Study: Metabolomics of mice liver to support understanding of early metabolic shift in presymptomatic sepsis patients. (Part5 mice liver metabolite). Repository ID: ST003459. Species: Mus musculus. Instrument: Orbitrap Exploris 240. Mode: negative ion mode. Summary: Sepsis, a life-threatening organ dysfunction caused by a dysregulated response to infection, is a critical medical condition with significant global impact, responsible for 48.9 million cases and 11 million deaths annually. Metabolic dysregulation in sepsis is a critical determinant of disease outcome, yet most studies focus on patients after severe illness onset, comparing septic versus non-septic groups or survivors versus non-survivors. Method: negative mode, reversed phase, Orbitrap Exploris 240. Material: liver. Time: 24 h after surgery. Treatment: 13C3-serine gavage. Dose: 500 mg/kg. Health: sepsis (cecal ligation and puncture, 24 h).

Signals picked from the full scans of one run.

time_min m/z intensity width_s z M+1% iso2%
6.60 333.068 1.3e5 3 - - -
6.60 342.088 1.2e5 3 - - -
6.60 370.033 1.1e5 3 - - -
6.60 369.044 1.1e5 3 - - -
6.60 286.177 1.0e5 3 1 25 -
6.60 345.096 9.6e4 3 - - -
6.60 386.099 8.8e4 3 - - -
6.60 379.146 8.4e4 3 - - -
6.60 371.041 8.3e4 3 - - -
6.60 401.071 8.0e4 3 - - -
6.60 411.084 7.2e4 3 - - -
6.60 577.244 7.0e4 2 - - -
6.60 489.027 7.0e4 3 - - -
6.60 359.140 6.3e4 3 - - -
6.60 392.050 5.2e4 3 - - -
6.60 458.211 5.1e4 4 - - -
6.60 456.081 5.1e4 3 - - -
6.60 279.148 4.5e4 3 - - -
6.60 336.170 4.0e4 5 - - -
6.61 366.146 2.5e5 3 - - -
6.61 616.313 9.7e4 3 - - -
6.61 520.245 7.2e4 3 - - -
6.61 407.193 7.1e4 3 - - -
6.61 380.183 7.0e4 5 - - -
6.61 448.170 6.6e4 3 - - -
6.61 370.154 6.4e4 3 - - -
6.61 530.187 5.9e4 3 - - -
6.61 392.219 5.0e4 3 - - -
6.62 399.273 1.9e5 3 - - -
6.62 371.266 1.6e5 3 - - -
6.62 192.993 1.4e5 92 - - -
6.62 333.113 8.6e4 3 - - -
6.62 680.817 7.1e4 2 - - -
6.62 348.193 5.5e4 4 - - -
6.63 525.341 1.2e5 3 - - -
6.65 259.130 1.4e5 3 - - -
6.65 489.124 1.3e5 3 - - -
6.65 421.137 1.0e5 3 - - -
6.65 375.131 9.2e4 3 - - -
6.65 411.108 8.4e4 3 - - -
6.65 865.019 7.9e4 3 2 103 -
6.65 438.127 5.5e4 3 - - -
6.66 326.209 1.9e5 3 - - -
6.66 334.123 1.9e5 3 - - -
6.66 430.181 1.2e5 3 - - -
6.66 897.451 1.1e5 3 2 96 -
6.66 485.223 8.0e4 4 - - -
6.66 279.084 6.2e4 3 - - -
6.66 888.022 5.6e4 3 - - -
6.67 314.209 1.3e5 3 - - -
6.67 371.230 1.3e5 3 - - -
6.67 360.214 1.2e5 3 - - -
6.67 429.235 1.1e5 3 - - -
6.67 428.202 1.1e5 3 - - -
6.67 350.185 9.6e4 5 - - -
6.67 328.224 8.5e4 3 - - -
6.67 159.066 6.9e4 3 - - -
6.67 443.251 6.6e4 3 - - -
6.67 241.119 6.0e4 5 - - -
6.67 373.188 4.2e4 3 - - -
6.68 885.488 2.2e5 3 1 56 -
6.68 344.183 1.5e5 3 - - -
6.68 548.270 1.1e5 3 - - -
6.68 392.183 1.1e5 5 - - -
6.68 456.283 1.0e5 3 - - -
6.69 576.239 2.8e5 3 - - -
6.69 343.096 2.3e5 3 - - -
6.69 368.036 2.2e5 3 - - -
6.69 311.159 2.1e5 3 - - -
6.69 370.033 1.6e5 3 - - -
6.69 386.099 1.4e5 3 - - -
6.69 333.068 1.3e5 3 - - -
6.69 619.307 1.1e5 3 - - -
6.69 342.088 1.1e5 3 - - -
6.69 379.146 1.0e5 3 - - -
6.69 411.084 1.0e5 3 - - -
6.69 384.100 9.6e4 3 - - -
6.69 670.312 9.0e4 3 2 69 -
6.69 369.044 9.0e4 3 - - -
6.69 345.097 8.4e4 3 - - -
6.69 279.148 8.3e4 3 - - -
6.69 401.071 7.9e4 3 - - -
6.69 456.081 7.1e4 3 - - -
6.69 359.141 6.9e4 3 - - -
6.69 394.200 6.4e4 3 - - -
6.69 529.299 6.2e4 3 - - -
6.69 376.070 5.6e4 3 - - -
6.70 759.405 1.8e5 3 - - -
6.70 472.174 1.5e5 3 - - -
6.70 393.199 1.5e5 3 - - -
6.70 487.109 1.1e5 3 - - -
6.70 364.188 1.1e5 5 - - -
6.70 440.035 1.0e5 3 - - -
6.70 286.177 9.6e4 3 - - -
6.70 699.864 8.7e4 3 2 102 -
6.70 409.091 7.3e4 3 - - -
6.70 425.163 6.2e4 3 - - -
6.70 419.121 5.5e4 3 - - -
6.70 436.112 5.1e4 3 - - -
6.70 283.084 3.9e4 3 - - -
6.71 366.180 1.7e5 3 - - -
6.71 503.180 1.2e5 3 - - -
6.71 657.845 1.1e5 3 2 88 -
6.71 549.269 6.5e4 3 - - -
6.71 452.183 6.0e4 3 - - -
6.71 389.186 5.9e4 3 - - -
6.72 102.949 3.3e5 8 - - -
6.72 415.220 8.2e4 7 - - -
6.72 332.165 7.3e4 6 - - -
6.73 316.167 2.5e5 3 - - -
6.73 529.213 1.1e5 3 - - -
6.73 405.251 8.6e4 3 - - -
6.73 479.299 4.9e4 3 - - -
6.73 341.935 4.8e4 6 - - -
6.75 371.230 1.4e5 3 - - -
6.75 401.241 1.1e5 3 - - -
6.75 350.172 1.1e5 3 - - -
6.75 121.029 1.1e5 5 - - -
6.75 334.177 1.0e5 5 - - -
6.75 225.008 8.4e4 7 - - -
6.75 753.882 7.3e4 3 2 69 -
6.75 384.250 5.3e4 3 - - -
6.75 300.136 3.9e4 3 - - -
6.76 357.128 2.2e5 3 - - -
6.76 879.447 1.1e5 3 2 86 -
6.76 452.238 9.2e4 3 - - -
6.76 406.235 8.8e4 5 - - -
6.76 207.012 8.2e4 3 - - -
6.76 374.222 8.1e4 3 - - -
6.76 413.241 5.9e4 3 - - -
6.76 158.082 4.1e4 8 - - -
6.77 521.299 2.4e5 3 - - -
6.77 391.149 2.1e5 3 - - -
6.77 377.081 1.4e5 3 - - -
6.77 367.052 9.8e4 3 - - -
6.77 372.214 9.3e4 3 - - -
6.77 413.131 8.3e4 3 - - -
6.77 784.440 7.0e4 3 - - -
6.77 379.081 7.0e4 3 - - -
6.77 659.363 6.3e4 3 - - -
6.77 445.068 5.7e4 3 - - -
6.77 403.028 5.1e4 3 - - -
6.77 614.331 5.1e4 2 - - -
6.77 362.133 3.8e4 3 - - -
6.78 822.485 2.1e5 3 2 92 -
6.78 307.130 1.1e5 3 - - -
6.78 360.193 1.0e5 5 1 24 -
6.78 472.242 9.2e4 4 - - -
6.79 528.316 1.1e5 3 - - -
6.79 159.066 1.1e5 4 - - -
6.79 321.095 7.9e4 2 - - -
6.79 903.971 6.8e4 3 - - -
6.79 115.076 6.3e4 3 - - -
6.79 677.424 4.7e4 5 - - -
6.79 333.008 4.0e4 3 - - -
6.80 399.261 2.2e5 3 1 18 -
6.80 445.267 2.2e5 3 - - -
6.80 462.257 2.1e5 3 - - -
6.80 469.190 2.0e5 3 - - -
6.80 433.213 1.3e5 3 - - -
6.80 344.219 1.1e5 3 - - -
6.80 496.209 1.1e5 3 - - -
6.80 492.196 1.0e5 5 1 23 -
6.80 314.172 1.0e5 3 - - -
6.80 479.218 7.6e4 3 - - -
6.80 471.186 6.2e4 3 - - -
6.80 271.929 5.3e4 27 - - -
6.80 179.035 3.9e4 7 - - -
6.81 364.201 1.8e5 3 - - -
6.81 362.175 1.2e5 3 - - -
6.81 293.114 1.2e5 2 - - -
6.81 486.294 1.1e5 3 - - -
6.81 391.220 9.7e4 3 - - -
6.81 390.170 8.6e4 3 - - -
6.81 465.185 4.3e4 3 - - -
6.82 845.453 2.3e5 3 2 100 -
6.82 392.220 1.2e5 3 - - -
6.82 630.363 9.4e4 3 - - -
6.82 837.458 6.1e4 3 2 93 -
6.82 600.287 5.2e4 4 - - -
6.82 271.065 5.2e4 3 - - -
6.82 461.089 5.0e4 3 - - -
6.83 428.202 1.3e5 2 - - -
6.83 606.387 1.0e5 3 - - -
6.83 439.235 9.4e4 3 - - -
6.83 467.211 5.7e4 3 - - -
6.83 377.041 4.7e4 3 - - -
6.84 629.803 2.7e5 3 2 74 -
6.84 391.149 2.6e5 3 1 15 -
6.84 377.081 1.4e5 5 1 15 36
6.84 852.462 1.3e5 3 2 94 -
6.84 345.143 1.3e5 4 - - -
6.84 592.372 9.8e4 3 - - -
6.84 236.979 9.7e4 5 - - -
6.84 545.226 9.5e4 3 - - -
6.84 654.236 7.8e4 3 - - -
6.84 578.357 7.2e4 3 - - -
6.84 413.131 7.0e4 5 - - -
6.84 313.132 6.6e4 3 - - -
6.84 445.068 6.2e4 3 - - -
6.84 663.409 5.7e4 3 - - -
6.84 331.036 5.7e4 3 - - -
6.84 420.083 5.2e4 9 - - -
6.84 418.084 5.0e4 3 - - -
6.84 570.326 5.0e4 3 - - -
6.84 376.073 4.8e4 3 - - -
6.84 435.056 4.7e4 3 - - -
6.84 644.208 4.3e4 3 - - -
6.84 796.371 4.1e4 4 - - -
6.86 300.193 2.6e5 3 - - -
6.86 499.239 2.1e5 3 - - -
6.86 230.140 1.2e5 3 - - -
6.86 421.223 1.1e5 3 - - -
6.86 385.246 8.3e4 3 - - -
6.86 146.961 8.1e4 144 - - -
6.86 402.021 8.0e4 4 - - -
6.86 372.214 8.0e4 3 - - -
6.86 448.241 7.9e4 3 - - -
6.86 414.186 7.6e4 3 - - -
6.86 404.017 6.1e4 3 - - -
6.86 134.895 4.4e4 10 - - -
6.86 415.257 4.2e4 4 - - -
6.86 98.939 4.1e4 7 - - -
6.87 584.292 2.1e5 3 - - -
6.87 344.219 1.8e5 3 - - -
6.87 506.276 1.3e5 4 - - -
6.87 458.212 9.3e4 4 - - -
6.87 533.294 8.7e4 3 - - -
6.87 357.948 7.0e4 3 - - -
6.87 311.943 6.9e4 3 - - -
6.87 102.934 5.0e4 10 - - -
6.87 394.198 4.4e4 5 - - -
6.88 429.236 1.3e5 3 - - -
6.88 516.305 8.7e4 3 - - -
6.88 740.346 7.6e4 3 - - -
6.88 470.299 7.5e4 3 - - -
6.88 756.406 7.1e4 3 2 104 -
6.88 172.098 7.0e4 4 - - -
6.88 405.215 5.2e4 5 - - -
6.88 456.283 4.8e4 3 - - -
6.88 462.186 3.9e4 4 - - -
6.89 555.265 2.5e5 3 1 26 -
6.89 785.388 1.5e5 3 1 40 -
6.89 487.278 1.4e5 3 - - -
6.89 401.220 9.7e4 3 - - -
6.89 504.268 9.0e4 3 - - -
6.89 350.151 7.9e4 3 - - -
6.89 521.299 7.2e4 3 - - -
6.89 443.252 6.3e4 3 - - -
6.89 871.971 5.6e4 3 - - -
6.89 403.199 4.7e4 3 - - -
6.89 525.255 4.3e4 3 - - -
6.90 243.135 2.1e5 3 - - -
6.90 477.249 1.9e5 3 1 27 35
6.90 362.209 1.8e5 3 - - -
6.90 393.191 1.3e5 3 - - -
6.90 420.210 1.3e5 3 - - -
6.90 198.114 9.9e4 4 - - -
6.90 444.197 9.5e4 6 - - -
6.90 595.220 9.1e4 3 - - -
6.90 279.112 8.2e4 3 - - -
6.90 407.205 5.4e4 5 - - -
6.90 457.139 5.0e4 3 - - -
6.90 476.201 4.9e4 3 - - -
6.90 428.252 4.4e4 3 - - -
6.91 516.286 1.9e5 3 - - -
6.91 910.414 1.3e5 4 1 54 18
6.91 428.201 1.2e5 5 1 18 -
6.91 401.241 1.1e5 4 - - -
6.91 131.071 4.5e4 9 - - -
6.91 568.261 4.1e4 3 - - -
6.92 456.063 2.0e5 3 - - -
6.92 371.230 2.0e5 5 1 18 -
6.92 485.222 9.5e4 7 - - -
6.92 446.034 7.7e4 3 - - -
6.92 515.234 6.1e4 5 - - -
6.92 411.065 4.8e4 3 - - -
6.92 617.313 4.5e4 3 - - -
6.93 454.217 2.3e5 5 - - -
6.93 474.190 1.7e5 3 - - -
6.93 430.160 1.5e5 3 - - -
6.93 461.090 9.8e4 3 - - -
6.93 563.234 8.6e4 3 - - -
6.93 451.060 4.4e4 3 - - -
6.93 415.256 4.3e4 3 - - -
6.93 469.224 4.2e4 3 - - -
6.94 538.198 3.2e5 3 1 28 -
6.94 330.204 2.4e5 6 1 20 -
6.94 274.166 1.5e5 3 - - -
6.94 729.434 1.3e5 3 - - -
6.94 528.288 1.1e5 3 - - -
6.94 747.354 9.0e4 3 - - -
6.94 547.239 7.4e4 3 - - -
6.94 529.250 7.2e4 5 - - -
6.94 403.220 6.8e4 3 - - -
6.94 511.238 4.3e4 3 - - -
6.94 860.487 3.9e4 3 2 116 -
6.96 384.175 1.8e5 3 1 18 -
6.96 406.199 1.6e5 3 - - -
6.96 433.246 1.3e5 3 - - -
6.96 333.178 9.7e4 3 - - -
6.96 444.226 9.2e4 3 1 24 -
6.96 201.113 8.9e4 3 - - -
6.96 406.235 8.9e4 7 - - -
6.96 306.159 8.2e4 3 - - -
6.96 653.801 7.7e4 2 2 56 -
6.96 806.949 6.8e4 3 2 72 -
6.97 202.108 2.2e5 3 - - -
6.97 378.203 1.3e5 3 1 21 57
6.97 429.236 1.2e5 3 - - -
6.97 372.214 1.1e5 6 1 21 -
6.97 433.192 8.9e4 3 - - -
6.97 487.306 6.7e4 3 - - -
6.97 715.400 6.4e4 3 - - -
6.97 514.326 5.3e4 2 - - -
6.97 243.026 4.4e4 3 - - -
6.98 527.270 1.5e5 5 1 22 -
6.98 364.188 1.4e5 7 1 23 13
6.98 245.096 1.3e5 3 - - -
6.98 558.315 1.3e5 3 - - -
6.98 626.302 1.3e5 3 - - -
6.98 548.287 1.2e5 3 - - -
6.98 458.212 1.2e5 3 - - -
6.98 392.168 1.1e5 3 - - -
6.98 549.218 1.1e5 3 - - -
6.98 435.225 9.8e4 2 - - -
6.98 449.255 9.2e4 5 1 21 42
6.98 459.283 9.1e4 3 - - -
6.98 391.199 8.3e4 3 - - -
6.98 494.155 6.5e4 5 - - -
6.98 575.305 6.4e4 3 - - -
6.98 380.161 5.6e4 3 - - -
6.98 476.273 5.4e4 5 - - -
6.98 550.283 4.3e4 3 - - -
6.99 213.113 1.3e5 3 - - -
6.99 462.186 1.1e5 3 - - -
6.99 236.093 9.1e4 3 - - -
7.00 456.233 3.2e5 3 1 20 -
7.00 334.177 1.5e5 3 - - -
7.00 172.098 1.3e5 3 - - -
7.00 413.277 1.2e5 5 1 21 -
7.00 127.076 1.2e5 3 - - -
7.00 378.217 1.1e5 3 - - -
7.00 318.192 1.1e5 3 - - -
7.00 726.405 9.0e4 3 - - -
7.00 199.043 8.5e4 3 - - -
7.00 196.025 7.4e4 3 - - -
7.00 405.235 7.2e4 5 - - -
7.00 676.318 7.1e4 3 - - -
7.00 103.040 7.0e4 3 - - -
7.01 350.151 1.2e5 3 - - -
7.01 415.235 8.0e4 3 - - -
7.01 500.310 5.7e4 3 - - -
7.01 111.082 5.1e4 3 - - -
7.01 590.245 5.0e4 3 - - -
7.01 163.040 5.0e4 3 - - -
7.02 244.985 2.6e5 4 - - -
7.02 180.989 1.2e5 4 - - -
7.02 468.283 9.9e4 3 - - -
7.02 137.024 8.6e4 3 - - -
7.03 229.108 7.3e4 3 - - -
7.03 606.399 6.4e4 2 - - -
7.03 559.292 6.2e4 3 - - -
7.03 102.934 5.4e4 7 - - -
7.03 440.220 4.2e4 3 - - -
7.03 243.124 4.0e4 3 - - -
7.04 241.054 6.1e4 3 - - -
7.05 557.331 2.6e5 3 1 30 -
7.05 798.419 1.6e5 3 1 39 21
7.05 573.326 1.0e5 3 - - -
7.05 157.087 9.4e4 3 - - -
7.05 334.036 5.1e4 3 - - -
7.07 563.234 2.3e5 3 1 28 -
7.07 624.323 1.7e5 3 1 38 -
7.07 546.307 1.1e5 3 1 30 -
7.07 449.240 1.0e5 3 - - -
7.07 485.217 9.1e4 3 - - -
7.07 344.219 8.9e4 3 - - -
7.07 556.336 8.8e4 3 - - -
7.07 182.989 8.2e4 8 - - -
7.07 487.306 7.3e4 3 - - -
7.07 569.313 7.1e4 3 - - -
7.07 512.237 7.0e4 3 - - -
7.07 514.325 6.7e4 3 - - -
7.07 565.322 5.3e4 3 - - -
7.07 495.247 5.3e4 3 - - -
7.07 458.212 4.7e4 2 - - -
7.07 439.293 4.3e4 5 - - -
7.08 410.189 2.3e5 3 1 19 36
7.08 437.208 1.9e5 3 1 25 -
7.08 561.255 1.7e5 5 1 35 -
7.08 364.188 1.5e5 3 - - -
7.08 490.268 1.2e5 3 - - -
7.08 376.224 1.1e5 7 1 25 -
7.08 392.183 1.1e5 3 - - -
7.08 463.220 1.0e5 3 - - -
7.08 483.239 9.3e4 4 1 28 26
7.08 433.195 7.9e4 3 - - -
7.08 749.431 7.3e4 3 - - -
7.08 285.080 7.0e4 3 - - -
